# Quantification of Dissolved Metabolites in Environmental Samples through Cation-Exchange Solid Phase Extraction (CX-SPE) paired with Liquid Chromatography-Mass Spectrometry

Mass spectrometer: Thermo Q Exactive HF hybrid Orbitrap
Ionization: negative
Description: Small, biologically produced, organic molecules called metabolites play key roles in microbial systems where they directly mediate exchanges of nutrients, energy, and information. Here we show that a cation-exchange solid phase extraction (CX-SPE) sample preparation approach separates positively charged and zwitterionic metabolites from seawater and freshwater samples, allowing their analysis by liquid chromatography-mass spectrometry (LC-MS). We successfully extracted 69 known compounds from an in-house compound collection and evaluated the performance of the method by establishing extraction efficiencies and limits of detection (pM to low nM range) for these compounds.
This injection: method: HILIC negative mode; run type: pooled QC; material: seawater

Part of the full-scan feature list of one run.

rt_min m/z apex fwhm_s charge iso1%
5.10 121.051 5.9e5 4 - -
5.10 171.067 4.7e5 12 - -
5.10 118.040 4.1e5 5 - -
5.10 159.067 3.6e5 15 - -
5.13 61.978 1.6e6 5 - -
5.16 107.035 2.3e6 4 - -
5.16 132.056 1.0e6 5 - -
5.16 130.040 8.5e5 6 - -
5.16 107.043 7.9e5 9 - -
5.16 133.051 6.7e5 5 - -
5.16 186.078 4.7e5 5 - -
5.16 118.040 4.6e5 6 - -
5.18 61.951 3.6e5 27 - -
5.19 62.013 1.3e6 7 - -
5.21 146.965 4.5e6 43 - -
5.23 62.991 1.1e6 30 - -
5.23 183.037 4.1e5 26 - -
5.23 515.174 4.0e5 29 - -
5.23 61.941 4.0e5 13 - -
5.24 61.996 1.7e6 31 - -
5.24 248.894 9.3e5 42 - -
5.26 273.077 3.8e6 28 1 9
5.26 124.983 1.1e6 33 - -
5.26 250.892 4.2e5 41 - -
5.27 61.987 7.7e8 31 - -
5.27 63.991 7.7e6 30 - -
5.27 62.984 3.8e6 30 - -
5.27 209.949 6.9e5 47 - -
5.30 166.017 9.9e5 4 - -
5.32 179.087 3.6e6 5 1 7
5.32 169.098 7.2e5 132 1 9
5.32 190.001 7.0e5 6 - -
5.32 180.094 5.3e5 4 - -
5.32 117.055 3.4e5 4 - -
5.33 103.039 1.1e6 6 - -
5.33 187.007 4.4e5 6 - -
5.35 61.001 3.8e5 61 - -
5.41 106.040 1.4e7 11 - -
5.41 83.024 2.7e6 12 1 3
5.41 107.035 1.8e6 11 1 5
5.41 82.040 1.3e6 12 - -
5.41 132.056 1.1e6 10 1 11
5.41 92.024 9.2e5 12 - -
5.41 145.051 8.4e5 12 1 7
5.41 68.013 6.4e5 9 - -
5.41 82.029 5.6e5 10 - -
5.41 81.045 5.4e5 12 - -
5.41 118.040 4.9e5 11 - -
5.41 163.062 4.5e5 23 - -
5.41 124.051 4.4e5 11 - -
5.41 148.051 4.4e5 12 - -
5.41 110.035 4.1e5 11 - -
5.41 66.009 3.7e5 9 - -
5.41 122.035 3.5e5 30 - -
5.45 200.002 2.4e6 12 1 8
5.46 89.023 2.2e6 11 1 3
5.46 65.013 1.4e6 12 - -
5.46 147.067 4.0e5 26 - -
5.48 61.017 4.8e5 16 - -
5.54 183.004 3.8e5 12 - -
5.59 135.944 4.7e5 119 - -
5.65 101.023 2.1e7 47 1 4
5.67 102.027 9.5e5 27 - -
5.84 114.935 4.7e5 4 - -
5.85 96.976 8.2e5 190 - -
5.90 106.040 1.4e7 6 1 5
5.90 107.035 2.0e6 6 - -
5.90 91.029 1.6e6 15 - -
5.90 132.056 1.3e6 9 1 8
5.90 120.056 9.1e5 12 1 6
5.90 145.051 9.0e5 6 - -
5.90 130.040 7.5e5 12 1 6
5.90 105.045 6.9e5 6 - -
5.90 121.051 6.7e5 6 - -
5.90 133.051 6.1e5 6 - -
5.90 131.035 5.9e5 6 - -
5.90 163.062 5.4e5 9 - -
5.90 136.051 5.3e5 6 - -
5.90 118.040 4.5e5 8 - -
5.90 157.051 4.5e5 6 - -
5.90 171.067 4.4e5 15 1 9
5.90 147.067 4.3e5 8 1 11
5.90 134.035 4.2e5 15 - -
5.90 66.009 4.2e5 7 - -
5.90 150.066 3.9e5 9 - -
5.90 186.078 3.8e5 12 - -
5.90 122.035 3.7e5 6 - -
5.93 114.935 4.5e5 45 - -
5.95 83.024 2.3e6 36 - -
5.95 109.040 1.8e6 15 - -
5.95 65.013 1.3e6 6 - -
5.95 92.024 1.0e6 6 - -
5.95 68.013 5.6e5 13 - -
5.95 148.051 5.3e5 6 1 8
5.95 110.035 5.1e5 6 - -
5.95 159.067 4.9e5 9 - -
5.95 95.024 3.7e5 6 - -
5.98 154.947 3.6e5 55 - -
6.29 61.987 3.8e6 4 - -
6.29 87.044 3.5e5 158 - -
6.30 131.035 3.7e5 13 - -
6.33 411.091 4.6e5 15 1 16
6.35 200.002 5.4e7 14 1 7
6.36 221.984 5.8e5 16 1 7
6.36 188.004 4.3e5 24 2 32
6.38 61.001 3.4e5 12 - -
6.52 91.029 6.7e5 11 - -
6.58 139.006 3.7e5 79 - -
6.61 122.975 5.0e5 70 - -
6.68 377.143 3.5e5 206 - -
6.72 61.987 3.1e6 10 - -
6.72 130.086 4.4e5 14 - -
6.80 139.006 3.7e5 13 - -
6.82 135.030 4.7e5 18 1 8
6.99 214.018 4.7e5 14 1 7
7.02 155.009 1.5e6 18 - -
7.02 111.019 1.0e6 18 1 5
7.04 124.990 1.7e6 12 1 2
7.05 83.024 1.4e6 11 - -
7.05 172.007 3.9e5 8 1 8
7.07 103.039 3.9e6 11 1 4
7.07 128.034 1.3e6 11 1 5
7.07 85.028 4.0e5 112 - -
7.08 139.006 4.5e5 114 - -
7.10 91.029 8.8e5 43 1 6
7.10 133.051 3.7e5 17 - -
7.13 228.033 1.1e6 14 1 11
7.15 61.987 1.0e7 4 - -
7.15 146.965 3.8e5 4 - -
7.27 137.023 5.8e5 12 - -
7.27 137.986 3.5e5 11 - -
7.29 61.987 3.0e6 9 - -
7.40 172.991 5.9e6 12 1 7
7.53 208.934 3.4e5 78 - -
7.57 75.008 6.5e5 28 - -
7.58 61.987 3.0e6 6 - -
7.60 83.024 2.0e6 13 - -
7.60 136.051 4.4e5 6 - -
7.63 139.965 1.4e6 13 - -
7.64 172.957 1.8e6 75 - -
7.64 96.959 1.1e6 14 - -
7.64 154.947 8.1e5 68 - -
7.72 61.987 2.9e6 7 - -
7.74 130.040 4.0e5 30 - -
7.77 138.022 4.5e5 14 - -
7.78 61.000 4.1e5 23 - -
7.85 166.054 2.2e7 320 - -
7.85 255.233 3.4e6 355 1 19
7.85 222.765 7.4e5 4 - -
7.85 224.763 4.9e5 4 - -
7.85 182.824 3.6e5 12 - -
7.88 80.916 2.4e7 11 - -
7.88 78.918 2.0e7 11 - -
7.88 142.916 1.6e6 12 - -
7.88 140.918 1.6e6 12 - -
7.89 254.882 1.2e6 14 - -
7.89 252.884 1.1e6 14 - -
7.89 332.860 6.9e5 14 1 15
7.89 330.862 5.8e5 14 - -
7.97 83.024 1.2e6 9 - -
7.99 137.035 3.5e5 24 - -
8.08 61.987 3.4e6 25 - -
8.08 131.035 4.1e5 4 - -
8.21 170.996 4.9e5 45 - -
8.24 154.947 1.2e6 45 - -
8.27 155.001 1.1e6 16 - -
8.31 61.987 3.4e7 4 - -
8.31 107.035 6.3e6 4 1 4
8.31 109.040 2.7e6 5 1 5
8.31 132.056 2.6e6 4 1 7
8.31 121.051 2.5e6 4 - -
8.31 82.040 1.9e6 5 - -
8.31 145.051 1.6e6 4 1 7
8.31 66.009 1.3e6 4 - -
8.31 131.035 1.1e6 4 - -
8.31 148.051 1.1e6 4 - -
8.31 133.051 1.1e6 4 - -
8.31 134.035 1.0e6 4 - -
8.31 171.067 1.0e6 4 - -
8.31 136.051 9.6e5 4 1 5
8.31 120.056 9.5e5 5 1 5
8.31 163.062 9.3e5 4 - -
8.31 122.035 9.2e5 4 - -
8.31 118.040 9.0e5 4 - -
8.31 157.051 8.5e5 4 - -
8.31 175.062 7.2e5 4 - -
8.31 159.067 7.0e5 4 - -
8.31 147.067 6.9e5 4 - -
8.31 90.009 6.9e5 4 - -
8.31 130.040 6.7e5 6 - -
8.31 108.019 5.8e5 4 - -
8.31 95.024 5.7e5 5 - -
8.31 150.067 5.5e5 6 - -
8.31 135.067 5.1e5 4 - -
8.31 160.062 4.9e5 5 - -
8.31 105.045 4.9e5 11 - -
8.31 173.083 4.8e5 4 - -
8.31 199.007 4.6e5 5 - -
8.31 124.051 4.6e5 6 - -
8.31 146.072 4.5e5 4 - -
8.31 78.918 4.5e5 4 - -
8.31 189.078 4.5e5 4 - -
8.31 186.078 4.4e5 5 - -
8.31 108.056 4.1e5 4 - -
8.31 162.067 4.1e5 4 - -
8.31 179.057 3.7e5 4 - -
8.31 139.965 3.6e5 4 - -
8.31 172.062 3.6e5 4 - -
8.31 187.062 3.6e5 4 - -
8.31 202.073 3.6e5 4 - -
8.31 177.078 3.5e5 5 - -
8.31 138.066 3.4e5 6 - -
8.32 65.013 7.7e5 6 - -
8.32 92.024 6.6e5 11 - -
8.32 68.013 5.2e5 13 - -
8.35 167.997 7.2e5 14 1 4
8.35 165.981 6.2e5 13 - -
8.37 61.987 2.9e6 6 - -
8.37 172.957 2.8e6 45 - -
8.37 206.047 4.9e5 209 - -
8.41 83.024 1.7e6 26 1 4
8.49 61.987 4.3e6 5 - -
8.52 168.049 1.0e6 221 - -
8.54 137.986 1.1e7 18 - -
8.54 120.959 4.9e5 18 - -
8.54 139.982 4.6e5 18 - -
8.56 293.115 3.7e5 10 1 17
8.62 61.001 3.7e5 48 - -
8.73 61.987 2.7e7 3 - -
8.73 106.040 9.6e6 5 1 5
8.73 107.035 6.7e6 3 1 3
8.73 132.056 3.8e6 3 1 7
8.73 121.051 2.8e6 3 1 5
8.73 109.040 2.8e6 5 1 5
8.73 145.051 1.8e6 3 - -
8.73 133.051 1.7e6 3 - -
8.73 171.067 1.6e6 3 1 10
8.73 82.040 1.6e6 4 - -
8.73 91.029 1.6e6 5 - -
8.73 131.035 1.6e6 3 - -
8.73 148.051 1.5e6 3 - -
8.73 157.051 1.4e6 3 1 8
8.73 167.057 1.3e6 308 - -
8.73 120.056 1.2e6 5 - -
8.73 163.062 1.2e6 3 - -
8.73 122.035 1.2e6 3 - -
8.73 118.040 1.2e6 3 - -
8.73 130.040 1.2e6 3 - -
8.73 159.067 1.2e6 3 - -
8.73 147.067 1.1e6 3 - -
8.73 66.009 1.1e6 3 - -
8.73 134.035 1.1e6 4 - -
8.73 136.051 1.0e6 4 - -
8.73 175.062 9.5e5 3 - -
8.73 173.083 9.0e5 4 - -
8.73 92.024 7.5e5 5 - -
8.73 105.045 7.5e5 4 - -
8.73 198.078 7.4e5 3 - -
8.73 90.009 7.1e5 3 - -
8.73 172.062 7.0e5 3 - -
8.73 150.066 7.0e5 4 - -
8.73 186.078 6.6e5 4 - -
8.73 135.067 6.2e5 3 - -
8.73 160.062 5.9e5 5 - -
8.73 199.007 5.7e5 4 - -
8.73 162.067 5.6e5 3 - -
8.73 68.013 5.5e5 5 - -
8.73 124.051 5.2e5 5 - -
8.73 177.078 5.2e5 4 - -
8.73 179.057 5.1e5 3 - -
8.73 144.056 5.1e5 3 - -
8.73 108.019 5.0e5 3 - -
8.73 202.073 4.8e5 3 - -
8.73 225.089 4.6e5 3 - -
8.73 187.062 4.6e5 4 - -
8.73 108.056 4.5e5 3 - -
8.73 184.062 4.4e5 4 - -
8.73 216.089 4.3e5 3 - -
8.73 161.046 4.1e5 3 - -
8.73 110.035 3.9e5 5 - -
8.73 201.078 3.9e5 3 - -
8.73 138.066 3.9e5 5 - -
8.73 174.078 3.9e5 3 - -
8.73 228.089 3.7e5 3 - -
8.73 185.083 3.7e5 4 - -
8.73 133.040 3.6e5 3 - -
8.73 183.067 3.5e5 3 - -
8.73 190.073 3.5e5 4 - -
8.73 97.040 3.4e5 5 - -
8.74 146.072 7.8e5 3 - -
8.74 189.078 6.0e5 3 - -
8.74 200.094 5.3e5 3 - -
8.74 95.024 4.8e5 4 - -
8.74 98.024 3.5e5 4 - -
8.82 286.912 9.4e5 12 - -
8.82 288.909 4.2e5 10 - -
8.87 167.836 3.4e5 20 - -
8.88 169.833 4.3e5 20 - -
8.91 61.017 3.8e5 9 - -
8.93 187.097 6.7e5 11 - -
8.93 131.035 4.7e5 9 1 6
8.94 61.987 7.4e6 5 - -
8.94 107.035 2.3e6 6 - -
8.94 132.056 1.5e6 7 1 9
8.94 121.051 1.1e6 5 - -
8.94 197.808 6.7e5 5 - -
8.94 133.051 5.5e5 5 - -
8.94 159.067 5.1e5 5 - -
8.94 157.051 5.0e5 9 - -
8.94 122.035 4.8e5 5 - -
8.94 118.040 4.5e5 9 - -
8.94 132.867 4.5e5 21 - -
8.94 173.083 4.4e5 5 - -
8.94 147.067 4.2e5 5 - -
8.94 66.009 3.7e5 5 - -
8.94 175.062 3.6e5 6 - -
8.94 146.071 3.4e5 5 - -
8.96 88.003 1.0e6 8 - -
8.99 196.065 1.0e6 16 1 7
8.99 94.924 9.3e5 13 - -
9.01 92.927 1.3e6 12 - -
9.02 246.057 3.2e6 17 1 8
9.02 210.931 1.9e6 19 - -
9.02 96.969 1.1e6 13 - -
9.02 209.934 4.7e5 19 - -
9.02 98.966 4.5e5 15 - -
9.04 208.934 4.5e6 19 - -
9.04 80.964 1.1e6 8 - -
9.04 187.108 7.6e5 9 1 7
9.04 110.975 3.7e5 6 - -
9.04 134.894 3.6e5 17 - -
9.07 61.987 4.2e6 13 - -
9.21 206.046 4.2e5 102 1 11
9.26 61.987 7.3e6 5 - -
9.26 121.051 7.8e5 4 - -
9.26 133.051 4.2e5 5 - -
9.26 159.067 3.6e5 5 - -
9.27 136.051 4.5e5 7 - -
9.37 61.987 4.1e6 6 - -
9.46 135.029 9.7e5 9 1 6
9.52 61.987 4.0e6 10 - -
9.60 176.993 5.1e5 14 2 19
9.62 61.987 3.0e6 7 - -
9.65 100.984 3.8e5 51 - -
9.68 124.006 5.7e5 14 - -
9.71 61.987 2.9e6 32 - -
9.73 230.013 2.2e6 9 1 9
9.74 141.066 9.3e5 11 1 6
9.76 96.976 9.6e5 171 - -
9.79 128.032 1.7e6 12 1 3
9.91 61.996 3.5e5 340 - -
9.93 103.039 5.7e5 9 1 6
9.95 95.975 1.1e6 8 - -
9.98 83.024 1.5e6 31 - -
9.98 91.029 8.3e5 20 - -
9.98 131.035 4.5e5 17 - -
9.99 105.045 4.2e5 39 - -
10.09 137.940 3.7e5 183 - -
10.12 100.984 4.2e5 21 - -
10.15 135.944 9.4e5 195 - -
10.27 83.024 1.6e6 29 - -
10.27 65.013 5.5e5 11 - -
10.37 61.987 2.4e6 18 - -
10.42 129.018 1.2e6 14 1 5
10.54 195.051 5.9e5 11 1 7
10.64 61.987 2.3e6 10 - -
10.73 83.024 1.6e6 46 - -
10.81 71.013 4.0e5 14 - -
10.83 115.003 1.5e6 14 1 5
10.91 120.056 5.6e5 22 - -
10.93 61.987 2.8e6 37 - -
10.93 61.001 4.0e5 19 - -
10.99 95.979 1.6e6 472 - -
10.99 96.976 1.0e6 173 - -
11.01 94.979 2.9e7 477 - -
11.04 76.969 4.3e6 470 - -
11.12 232.925 1.0e6 184 - -
11.12 122.035 3.7e5 5 - -
11.12 174.954 3.5e5 191 - -
11.19 172.957 5.4e6 204 - -
11.19 154.947 2.4e6 199 - -
11.19 173.957 5.5e5 180 - -
11.19 116.927 3.6e5 7 - -
11.24 190.991 6.7e5 20 - -
11.32 165.019 3.0e6 22 1 8
11.32 121.028 1.0e6 21 1 8
11.32 225.099 3.8e5 13 1 11
11.38 351.041 1.5e6 17 1 11
11.53 91.029 9.2e5 34 - -
11.53 131.035 5.1e5 30 - -
11.72 83.024 1.2e6 48 - -
11.74 80.964 6.3e5 57 - -
11.77 132.056 9.5e5 17 - -
11.82 229.017 5.2e5 28 - -
11.97 61.987 2.3e6 126 - -
12.38 100.984 5.5e5 131 - -
12.64 353.150 4.3e6 10 1 1
12.64 352.146 5.7e5 10 - -
12.64 389.126 4.7e5 10 - -
12.64 375.132 3.5e5 10 - -
